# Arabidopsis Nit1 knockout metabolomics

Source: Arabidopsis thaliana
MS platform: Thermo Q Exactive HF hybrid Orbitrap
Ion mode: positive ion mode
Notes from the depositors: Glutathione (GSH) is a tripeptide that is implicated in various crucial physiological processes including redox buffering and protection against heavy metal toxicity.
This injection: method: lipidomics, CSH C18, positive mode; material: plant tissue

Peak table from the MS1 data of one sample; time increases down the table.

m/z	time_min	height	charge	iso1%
579.2935	12.67	4.3e5	1	43
206.8942	12.68	4.3e5	-	-
208.8914	12.68	3.0e5	-	-
131.1564	12.68	2.7e5	-	-
156.1134	12.69	2.1e6	-	-
144.1749	12.69	1.2e6	-	-
214.0340	12.69	3.8e5	-	-
342.8693	12.69	3.5e5	-	-
216.9229	12.70	2.7e6	-	-
352.8980	12.70	1.0e6	-	-
158.9643	12.70	1.0e6	-	-
218.9201	12.70	9.0e5	-	-
129.1025	12.70	8.6e5	-	-
410.8567	12.70	5.1e5	-	-
354.8949	12.70	3.7e5	-	-
478.8444	12.70	3.1e5	-	-
412.8536	12.70	2.9e5	-	-
480.8413	12.70	2.9e5	-	-
546.8315	12.70	2.8e5	-	-
247.1669	12.71	2.7e6	1	11
317.1154	12.71	2.2e6	1	17
430.9144	12.71	2.2e6	-	-
362.9269	12.71	2.2e6	-	-
498.9019	12.71	1.1e6	-	-
294.9395	12.71	1.1e6	-	-
420.8855	12.71	1.1e6	-	-
566.8895	12.71	8.7e5	-	-
488.8734	12.71	8.6e5	-	-
429.2408	12.71	5.6e5	1	35
284.9107	12.71	4.7e5	-	-
178.0953	12.71	4.6e5	-	-
242.9260	12.71	3.6e5	-	-
472.9020	12.71	3.0e5	-	-
422.8823	12.71	2.7e5	-	-
242.1210	12.71	2.1e6	1	10
252.0460	12.71	7.3e5	-	-
300.1451	12.72	2.9e6	-	-
187.0578	12.72	1.9e6	1	14
258.0980	12.72	1.7e6	-	-
200.0740	12.72	1.3e6	-	-
420.9691	12.72	5.1e5	-	-
352.9813	12.72	3.1e5	-	-
198.9569	12.73	1.1e6	-	-
284.9939	12.73	1.0e6	-	-
146.1654	12.73	5.7e5	-	-
160.1810	12.73	3.8e5	-	-
188.9281	12.73	2.8e5	-	-
264.9288	12.73	6.5e5	-	-
332.9158	12.73	3.1e5	-	-
258.1502	12.74	6.6e5	-	-
400.9036	12.74	3.1e5	-	-
294.9395	12.75	7.4e5	-	-
230.1406	12.75	6.3e5	-	-
362.9268	12.76	1.1e6	-	-
430.9144	12.76	8.9e5	-	-
352.8979	12.76	5.8e5	-	-
424.8975	12.78	3.0e5	-	-
356.9100	12.83	4.3e5	-	-
